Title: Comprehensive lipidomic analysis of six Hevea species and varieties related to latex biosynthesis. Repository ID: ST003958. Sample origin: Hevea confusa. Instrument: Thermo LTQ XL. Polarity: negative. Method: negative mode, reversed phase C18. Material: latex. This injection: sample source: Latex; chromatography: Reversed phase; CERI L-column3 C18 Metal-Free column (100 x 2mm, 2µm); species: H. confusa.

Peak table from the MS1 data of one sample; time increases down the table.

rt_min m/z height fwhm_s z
22.21 680.6 2.5e4 14 1
22.21 743.6 2.4e4 14 1
22.21 906.7 1.7e4 14 1
22.21 870.7 9.1e3 14 -
22.28 933.7 1.3e4 18 1
22.28 984.7 5.3e3 18 -
22.28 701.5 3.0e3 30 -
22.35 898.7 3.8e3 20 -
22.35 204.5 1.2e3 28 -
22.42 924.7 2.0e4 15 1
22.42 941.7 9.2e3 15 1
22.42 914.7 3.4e3 18 -
22.54 911.7 3.9e3 10 -
22.55 765.6 4.0e3 11 -
22.58 831.6 7.7e3 11 1
22.58 1247.8 3.3e3 24 -
22.60 898.7 5.1e3 17 1
22.60 250.1 2.2e3 32 -
22.68 682.6 4.5e4 12 1
22.68 881.7 5.0e3 10 1
22.68 1122.3 2.6e3 128 -
22.75 728.6 4.1e4 17 1
22.75 718.6 3.9e4 17 1
22.75 745.6 3.8e4 17 1
22.88 249.1 1.7e4 105 -
22.88 502.1 4.6e3 73 -
22.95 883.7 1.0e5 17 1
22.95 873.6 3.0e4 17 1
23.02 900.7 2.2e4 17 1
23.02 917.7 7.5e3 25 1
23.02 1001.3 3.3e3 90 -
23.16 926.7 2.2e4 24 1
23.16 1053.8 2.0e4 16 1
23.16 916.7 4.9e3 19 -
23.23 732.6 1.0e4 15 -
23.23 759.6 1.0e4 15 -
23.23 943.7 9.4e3 19 1
23.23 696.7 8.9e3 15 -
23.30 593.2 1.2e4 84 -
23.30 742.7 9.7e3 15 -
23.30 925.2 2.7e3 35 -
23.37 1249.9 7.1e3 14 1
23.42 1122.3 2.7e3 46 -
23.42 1262.7 2.4e3 42 -
23.52 485.3 6.7e3 66 -
23.59 859.7 8.8e4 15 1
23.59 850.6 1.5e4 15 1
23.72 885.7 1.1e5 21 1
23.72 875.7 3.3e4 17 1
23.72 1029.8 1.6e4 21 1
23.72 902.7 1.1e4 17 -
23.72 685.2 4.7e3 81 -
23.79 1055.8 3.1e4 21 1
23.93 1225.9 4.4e3 37 -
24.00 928.7 7.3e4 16 1
24.00 945.7 3.1e4 16 1
24.00 918.7 1.7e4 16 -
24.00 641.1 6.4e3 342 -
24.00 1241.8 2.7e3 37 -
24.00 1243.9 2.5e3 20 -
24.06 1251.9 1.2e4 41 1
24.13 638.2 2.8e3 21 -
24.20 791.2 4.9e3 213 -
24.20 715.2 3.9e3 53 -
24.20 250.2 2.5e3 25 -
24.27 873.7 8.1e3 21 -
24.27 1077.3 2.5e3 58 -
24.34 1031.8 2.0e4 21 1
24.54 888.7 1.8e5 20 -
24.54 877.7 8.7e4 20 1
24.54 1057.8 3.9e4 25 1
24.54 904.7 2.3e4 20 1
24.61 1227.9 7.3e3 20 1
24.68 1253.9 1.7e4 21 1
24.68 1270.9 4.6e3 29 -
24.75 1243.9 5.1e3 33 -
24.82 485.3 7.1e3 53 -
24.89 1007.8 5.5e3 25 -
24.95 501.1 1.2e4 482 -
25.02 1033.8 1.9e4 20 1
25.02 1052.8 1.2e4 16 1
25.16 1059.8 3.7e4 19 1
25.30 638.2 2.9e3 70 -
25.35 1255.9 1.6e4 24 1
25.35 1246.9 4.2e3 20 -
25.41 915.7 3.3e4 18 1
25.41 250.2 2.7e3 65 -
25.48 1229.9 1.2e4 17 1
25.48 701.6 2.0e3 21 -
25.60 543.1 5.1e3 311 -
25.60 729.2 1.9e3 45 -
25.63 1035.8 1.4e4 17 1
25.70 249.1 1.5e4 169 -
25.70 1503.2 6.6e3 16 -
25.70 503.1 2.4e3 111 -
25.77 1061.8 2.2e4 16 1
25.98 789.2 3.0e4 357 -
25.98 1258.9 7.2e3 33 -
26.05 748.6 5.9e4 21 1
26.05 1129.3 8.1e3 400 -
